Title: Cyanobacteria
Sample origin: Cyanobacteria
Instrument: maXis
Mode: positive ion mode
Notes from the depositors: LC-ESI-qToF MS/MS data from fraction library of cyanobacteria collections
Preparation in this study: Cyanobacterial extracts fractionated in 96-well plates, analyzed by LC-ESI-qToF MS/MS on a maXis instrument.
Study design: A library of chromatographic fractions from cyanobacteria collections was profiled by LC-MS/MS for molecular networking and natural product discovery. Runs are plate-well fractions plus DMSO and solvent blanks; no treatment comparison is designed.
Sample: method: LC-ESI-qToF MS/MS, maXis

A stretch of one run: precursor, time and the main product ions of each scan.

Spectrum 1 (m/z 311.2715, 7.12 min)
- dominant [above 50% of base peak]: 309.242
- major [15-50%]: 158.994, 161.059, 174.075, 270.058, 293.064, 309.133
- minor [4-15%]: 119.087, 121.101, 126.981, 136.165, 142.993, 155.987, 162.086, 165.039, 183.073, 187.107, 211.167, 222.986, 229.035, 230.036, 231.035, 265.059, 274.189, 289.081, 293.252, 295.066, 308.832

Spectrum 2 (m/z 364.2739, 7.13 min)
- dominant [above 50% of base peak]: 135.080, 145.097, 159.120, 193.098, 200.150, 203.058, 207.085, 230.080, 234.186, 268.302, 283.263, 306.124, 320.265, 345.869, 349.272, 362.229

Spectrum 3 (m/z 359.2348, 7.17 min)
- dominant [above 50% of base peak]: 229.079, 341.206, 342.208
- major [15-50%]: 155.104, 191.068, 217.081
- minor [4-15%]: 145.022, 146.019, 159.039, 160.035, 187.063, 188.080, 189.051, 203.067, 217.111, 218.084, 230.084, 233.107, 234.114, 263.133, 302.044, 319.217, 335.200, 339.246, 345.115, 353.211, 357.198, 357.243

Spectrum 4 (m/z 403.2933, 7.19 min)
- dominant [above 50% of base peak]: 103.039, 151.148, 158.067, 181.045, 197.009, 197.051, 199.003, 215.060, 217.023, 233.097, 235.088, 257.111, 315.147, 316.167, 319.219, 326.144, 328.777, 331.258, 339.081, 342.192, 342.229, 359.221, 363.194, 378.265, 381.189, 389.201, 401.208, 401.416

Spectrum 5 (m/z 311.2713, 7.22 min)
- dominant [above 50% of base peak]: 309.239
- major [15-50%]: 174.072, 279.227, 307.162, 307.228, 308.950, 309.128
- minor [4-15%]: 98.030, 108.052, 163.106, 165.090, 169.121, 192.114, 199.151, 202.001, 229.087, 231.134, 235.198, 241.083, 252.077, 259.096, 265.252, 268.229, 271.207, 281.036, 295.214, 296.289, 309.195

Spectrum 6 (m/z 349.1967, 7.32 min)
- dominant [above 50% of base peak]: 122.058, 219.205, 235.147, 237.147, 247.060, 262.169, 270.314, 270.903, 274.110, 281.141, 299.141, 303.154, 304.191, 312.172, 347.165, 347.189, 347.218, 347.251
- major [15-50%]: 135.071, 147.007, 155.106, 163.107, 165.090, 204.112, 229.079, 283.096, 328.911, 331.218

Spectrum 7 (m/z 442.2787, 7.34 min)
- dominant [above 50% of base peak]: 120.963, 123.120, 145.100, 159.120, 160.048, 161.127, 177.135, 195.108, 197.125, 201.128, 209.153, 214.174, 241.204, 256.171, 309.217, 359.212, 360.237, 371.210, 389.322, 409.345, 425.337, 425.365, 437.034
- major [15-50%]: 353.199, 381.312, 391.343

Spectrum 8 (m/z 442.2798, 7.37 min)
- dominant [above 50% of base peak]: 107.084, 125.091, 159.116, 161.129, 175.145, 197.132, 213.159, 426.350
- major [15-50%]: 119.087, 133.103, 162.139, 174.144, 177.127, 191.183, 199.145, 210.190, 211.150, 218.165, 220.932, 245.203, 253.198, 268.174, 274.192, 354.993, 359.211, 365.287, 407.328, 425.338

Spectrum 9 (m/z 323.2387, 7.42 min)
- dominant [above 50% of base peak]: 277.180
- major [15-50%]: 137.059, 278.183
- minor [4-15%]: 76.918, 125.060, 134.103, 138.061, 147.116, 158.110, 163.084, 231.170, 241.170, 247.134, 249.184, 250.181, 265.920, 295.186, 305.243, 321.239

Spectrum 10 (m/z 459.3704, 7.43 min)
- dominant [above 50% of base peak]: 105.067, 161.132, 228.191, 241.869, 269.200, 299.185, 378.230, 399.294, 407.320, 441.346
- major [15-50%]: 95.091, 120.093, 129.073, 131.085, 145.100, 147.116, 163.147, 203.171, 224.153, 247.125, 267.168, 311.254, 328.157, 353.289, 381.278, 389.259, 400.296, 446.278

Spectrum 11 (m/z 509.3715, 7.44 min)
- dominant [above 50% of base peak]: 177.124, 309.203, 319.222
- major [15-50%]: 178.123, 211.093, 288.921, 310.204, 320.231, 321.235
- minor [4-15%]: 165.088, 166.098, 167.096, 179.146, 182.086, 195.133, 207.101, 263.079, 292.238, 311.202, 359.226, 377.225, 399.991, 445.329, 458.781, 463.335, 483.806, 492.725, 507.311

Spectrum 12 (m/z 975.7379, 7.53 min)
- dominant [above 50% of base peak]: 499.336
- major [15-50%]: 500.338
- minor [4-15%]: 138.068, 203.100, 226.955, 228.143, 297.191, 298.194, 309.252, 311.256, 340.195, 354.839, 359.987, 364.951, 405.249, 421.332, 430.921, 437.270, 439.282, 481.319, 498.888, 499.403, 499.479, 501.345, 559.168, 578.378, 848.420, 921.595

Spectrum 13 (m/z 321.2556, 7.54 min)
- dominant [above 50% of base peak]: 277.179, 319.219
- major [15-50%]: 97.103, 133.100, 137.133, 155.106, 157.080, 159.118, 163.117, 175.059, 183.105, 183.126, 187.155, 213.161, 216.127, 222.120, 233.136, 235.134, 240.148, 248.115, 249.187, 267.223, 273.050, 277.219, 278.180, 281.249, 285.280, 305.239

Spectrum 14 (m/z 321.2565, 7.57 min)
- dominant [above 50% of base peak]: 277.180
- major [15-50%]: 77.030, 98.996, 142.107, 157.031, 209.081, 231.173, 232.023, 242.005, 249.187, 250.192, 278.185, 283.223, 291.697, 296.684, 305.242, 308.140, 319.225
- minor [4-15%]: 122.104, 137.059, 140.149, 177.159, 195.136, 231.081, 240.142, 264.181, 298.257, 306.248

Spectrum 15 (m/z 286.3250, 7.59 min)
- dominant [above 50% of base peak]: 284.329
- major [15-50%]: 107.069, 182.032, 268.302, 284.297
- minor [4-15%]: 113.130, 127.143, 135.121, 141.164, 155.103, 173.137, 191.062, 195.144, 199.028, 199.154, 211.109, 212.981, 229.115, 241.182, 243.043, 243.139, 258.162, 261.927, 264.951, 267.155, 268.233, 270.297, 279.164

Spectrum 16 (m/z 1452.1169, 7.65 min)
- dominant [above 50% of base peak]: 499.340, 975.689
- major [15-50%]: 421.269, 439.279, 481.325, 500.344, 976.689
- minor [4-15%]: 355.222, 383.251, 405.238, 422.272, 482.331, 501.343, 977.697

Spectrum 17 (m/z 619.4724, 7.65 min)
- dominant [above 50% of base peak]: 165.976, 183.097, 196.030, 199.152, 239.183, 247.166, 266.099, 283.094, 291.105, 359.165, 360.135, 393.307, 425.129, 440.223, 449.159, 473.204, 474.209, 495.224, 501.244, 533.335, 551.277, 562.238, 564.297, 576.299, 579.285, 581.269, 601.354
- major [15-50%]: 377.230

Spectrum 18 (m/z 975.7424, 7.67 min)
- dominant [above 50% of base peak]: 499.339
- major [15-50%]: 439.280, 500.344
- minor [4-15%]: 421.270, 440.284, 481.326, 501.343, 737.515

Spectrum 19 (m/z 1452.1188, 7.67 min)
- dominant [above 50% of base peak]: 499.339
- major [15-50%]: 481.329, 500.342, 975.688, 976.692
- minor [4-15%]: 338.219, 405.237, 420.265, 421.272, 439.281, 440.284, 482.331, 501.344, 977.695

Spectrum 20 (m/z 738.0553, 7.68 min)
- dominant [above 50% of base peak]: 499.339
- major [15-50%]: 500.338
- minor [4-15%]: 122.060, 150.064, 199.146, 203.143, 207.099, 211.147, 285.173, 352.153, 364.199, 365.256, 383.267, 405.270, 406.253, 410.189, 421.265, 422.277, 439.279, 439.355, 440.286, 481.332, 482.330, 499.142, 500.834, 501.344, 520.856, 583.301

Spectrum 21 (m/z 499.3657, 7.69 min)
- dominant [above 50% of base peak]: 421.272, 439.284
- major [15-50%]: 405.243, 423.251, 440.282, 481.333, 482.340
- minor [4-15%]: 141.069, 146.133, 149.056, 223.149, 235.147, 269.152, 338.232, 351.234, 355.219, 363.190, 365.246, 392.269, 414.296, 420.263, 422.275, 423.295, 424.245, 456.328, 459.343, 496.575, 497.329

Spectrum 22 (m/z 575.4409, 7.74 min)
- dominant [above 50% of base peak]: 573.332
- major [15-50%]: 123.943, 132.992, 139.107, 146.113, 158.957, 162.094, 164.076, 187.115, 207.100, 235.134, 239.180, 251.124, 265.097, 311.259, 319.230, 322.235, 369.226, 372.173, 381.197, 404.157, 406.312, 441.882, 454.370, 494.776, 499.347, 551.337, 557.739

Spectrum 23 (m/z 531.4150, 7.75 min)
- dominant [above 50% of base peak]: 179.111, 207.097, 217.079, 264.941, 304.851, 311.282, 342.166, 392.881, 417.123, 430.902, 440.306, 443.092, 515.161, 524.774
- major [15-50%]: 483.376

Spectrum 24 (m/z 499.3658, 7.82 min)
- dominant [above 50% of base peak]: 459.345
- major [15-50%]: 439.281, 440.286, 460.348
- minor [4-15%]: 121.063, 134.078, 145.102, 161.091, 163.147, 203.137, 205.099, 226.951, 241.089, 287.157, 287.191, 327.228, 355.258, 369.247, 383.261, 388.215, 397.331, 407.326, 421.269, 442.338, 461.344, 481.324, 482.864, 483.330

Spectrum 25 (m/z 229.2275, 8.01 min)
- dominant [above 50% of base peak]: 103.075, 117.089
- major [15-50%]: 77.988, 85.942, 95.086, 109.102, 111.081, 117.933, 125.107, 127.073, 131.110, 132.105, 135.119, 137.137, 139.109, 141.957, 161.046, 164.942, 167.145, 173.150, 177.148, 181.962, 187.164, 191.178, 206.876, 209.066, 210.196
- minor [4-15%]: 125.147

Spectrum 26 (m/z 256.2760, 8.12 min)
- dominant [above 50% of base peak]: 98.957, 155.997, 165.904, 190.054, 198.010, 198.994, 214.806, 218.183, 219.175

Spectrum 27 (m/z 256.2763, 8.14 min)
- dominant [above 50% of base peak]: 45.923, 102.092, 107.968, 116.108, 144.140, 184.035, 190.128, 191.996, 195.907, 197.024, 210.918, 213.222, 213.929, 216.824, 218.904, 227.122, 241.268, 254.167
- major [15-50%]: 132.978, 158.957, 175.984, 176.003, 186.185, 195.128, 231.044, 238.150, 254.736

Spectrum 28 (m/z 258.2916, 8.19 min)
- dominant [above 50% of base peak]: 256.263
- major [15-50%]: 102.094
- minor [4-15%]: 93.068, 109.100, 123.120, 123.938, 133.066, 134.101, 141.071, 178.986, 189.167, 207.175, 212.082, 219.098, 238.236, 240.271, 240.861, 241.136, 256.311

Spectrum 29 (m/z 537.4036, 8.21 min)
- dominant [above 50% of base peak]: 207.099
- major [15-50%]: 319.223
- minor [4-15%]: 121.103, 127.125, 177.122, 179.074, 205.085, 208.103, 222.122, 239.121, 241.142, 279.201, 291.193, 293.770, 320.223, 337.231, 379.225, 395.235, 410.100, 424.902, 433.873, 467.023, 467.290, 492.997, 500.342, 524.654, 534.382, 535.368

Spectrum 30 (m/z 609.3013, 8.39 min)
- dominant [above 50% of base peak]: 277.136, 452.226, 475.221, 489.222, 494.847, 499.336, 500.338, 508.246, 517.232, 531.237, 540.339, 541.224, 550.259, 560.247, 591.261
- major [15-50%]: 135.050, 229.139, 235.125, 275.205, 434.342, 434.753, 478.224, 507.147, 524.239, 536.248, 541.261, 549.242, 607.558

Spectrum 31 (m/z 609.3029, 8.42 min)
- dominant [above 50% of base peak]: 531.245, 550.263, 560.226, 592.258
- major [15-50%]: 83.060, 158.962, 208.106, 275.244, 283.146, 294.934, 467.182, 475.256, 476.215, 477.223, 484.461, 485.207, 492.944, 504.213, 508.232, 519.284, 532.235, 535.243, 549.247, 559.221, 563.250, 577.235, 591.263, 606.370

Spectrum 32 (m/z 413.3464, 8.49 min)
- dominant [above 50% of base peak]: 140.960, 167.004, 193.128, 243.161, 288.918, 365.328, 366.306, 371.178, 371.690, 411.197, 411.261
- major [15-50%]: 215.031, 296.136, 343.007, 345.226, 349.261, 366.867

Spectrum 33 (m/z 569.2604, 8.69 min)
- dominant [above 50% of base peak]: 226.950
- major [15-50%]: 113.058, 190.952, 214.072, 214.115, 228.961, 236.130, 242.925, 246.931, 247.109, 253.068, 271.932, 275.122, 362.923, 397.831, 407.239, 417.257, 427.282, 430.910, 447.115, 458.998, 477.334, 485.325, 489.887, 499.805, 548.247, 567.317, 567.397

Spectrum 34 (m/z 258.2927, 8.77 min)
- dominant [above 50% of base peak]: 112.119, 135.120, 149.134, 175.110, 178.991, 193.087, 215.192, 215.952, 217.863, 218.139, 219.969, 235.978, 240.259, 241.139, 256.264

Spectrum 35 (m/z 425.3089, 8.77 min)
- dominant [above 50% of base peak]: 149.100, 156.092, 166.084, 185.130, 220.935, 229.960, 281.088, 311.262, 315.179, 332.056, 341.259, 364.291, 369.197, 372.232, 382.306, 423.760

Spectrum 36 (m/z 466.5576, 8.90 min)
- dominant [above 50% of base peak]: 242.285
- major [15-50%]: 127.067, 135.055, 158.962, 173.098, 226.954, 315.854, 342.207, 403.074, 423.321

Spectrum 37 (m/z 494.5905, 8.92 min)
- dominant [above 50% of base peak]: 158.964, 177.122, 185.045, 207.096, 226.949, 288.918
- major [15-50%]: 123.078, 133.086, 174.935, 195.098, 208.101, 220.936, 243.289, 252.312, 292.897, 304.149, 320.224, 358.098, 418.898, 424.911, 448.353, 460.274, 468.281, 472.831, 475.354, 479.385, 490.167, 491.313

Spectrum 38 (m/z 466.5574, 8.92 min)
- dominant [above 50% of base peak]: 131.096, 137.100, 194.936, 226.942, 242.287, 251.124, 264.935, 271.313, 273.165, 344.036, 449.319, 450.134, 463.338, 464.091

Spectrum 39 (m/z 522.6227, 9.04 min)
- dominant [above 50% of base peak]: 388.850, 519.348, 520.343
- major [15-50%]: 185.082, 191.104, 226.947, 235.119, 243.280, 256.085, 268.312, 304.229, 355.737, 378.017, 381.112, 409.319, 451.250, 456.350, 465.241, 470.351, 477.757, 489.302, 508.381, 514.331, 519.841, 519.876, 520.224, 520.302, 520.525

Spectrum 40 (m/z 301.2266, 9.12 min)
- dominant [above 50% of base peak]: 258.251, 276.265
- major [15-50%]: 117.095, 131.101, 145.124, 147.079, 177.146, 216.200, 240.236, 241.234, 257.243, 257.747

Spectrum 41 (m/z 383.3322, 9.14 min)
- dominant [above 50% of base peak]: 313.205, 331.216, 333.228
- major [15-50%]: 163.115, 172.120, 187.089, 216.992, 227.744, 229.079, 252.179, 268.847, 273.103, 286.300, 295.190, 298.229, 301.894, 314.203, 318.204, 324.329, 332.139, 332.208, 335.200, 339.360, 351.176, 361.243, 363.771, 365.279, 381.204

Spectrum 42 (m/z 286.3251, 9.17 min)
- dominant [above 50% of base peak]: 284.293
- minor [4-15%]: 113.130, 122.056, 159.080, 207.094, 212.979, 220.935, 228.896, 268.298, 279.122

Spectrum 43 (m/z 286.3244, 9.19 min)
- dominant [above 50% of base peak]: 284.293
- major [15-50%]: 109.098, 131.105, 143.932, 145.049, 153.129, 192.076, 208.129, 220.932, 221.133, 247.892, 253.150, 266.280

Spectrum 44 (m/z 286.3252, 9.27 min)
- dominant [above 50% of base peak]: 284.294
- minor [4-15%]: 135.113, 266.255

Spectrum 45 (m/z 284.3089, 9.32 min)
- dominant [above 50% of base peak]: 102.092, 140.118, 142.997, 149.131, 167.142, 171.132, 171.154, 181.154, 211.085, 224.126, 235.122, 247.248, 265.250, 266.254, 268.299
- major [15-50%]: 95.085, 133.098, 137.130, 157.124, 182.166, 200.198, 203.078, 207.168, 223.236, 233.151, 275.256, 277.262, 282.275

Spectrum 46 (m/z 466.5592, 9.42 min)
- dominant [above 50% of base peak]: 131.083, 242.279, 337.203, 411.456, 463.344
- major [15-50%]: 326.986, 462.018

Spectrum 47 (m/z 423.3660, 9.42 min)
- dominant [above 50% of base peak]: 54.003, 91.051, 107.084, 120.015, 121.105, 123.120, 125.100, 135.115, 147.113, 175.145, 187.143, 197.051, 201.160, 203.181, 213.173, 243.206, 271.293, 315.758, 327.281, 347.144, 393.351

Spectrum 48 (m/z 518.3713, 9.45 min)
- dominant [above 50% of base peak]: 158.964, 226.947, 276.082
- major [15-50%]: 127.143, 140.066, 177.119, 190.042, 222.073, 243.941, 246.853, 249.119, 253.055, 277.082, 292.227, 382.826, 419.504, 441.296, 490.143, 500.336, 500.379, 515.336, 515.385, 516.352

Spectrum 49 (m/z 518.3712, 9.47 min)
- dominant [above 50% of base peak]: 208.056, 276.086
- major [15-50%]: 125.862, 135.031, 158.969, 163.063, 165.151, 175.117, 183.024, 188.097, 190.049, 204.772, 211.063, 222.075, 226.948, 227.953, 228.952, 253.051, 270.312, 277.083, 277.189, 288.909, 381.296, 499.382, 500.341, 515.348, 516.137, 516.357

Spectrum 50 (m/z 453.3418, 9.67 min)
- dominant [above 50% of base peak]: 157.083, 175.948, 184.887, 239.258, 244.004, 248.991, 249.912, 275.103, 320.863, 374.112, 374.270, 384.247, 385.184, 385.230, 402.727, 403.202, 432.984, 437.185, 450.067, 451.250, 451.356

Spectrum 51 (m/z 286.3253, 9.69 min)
- dominant [above 50% of base peak]: 284.295
- minor [4-15%]: 124.087, 169.195, 174.152, 180.139, 212.091, 216.923, 217.884, 220.935, 228.889, 267.914
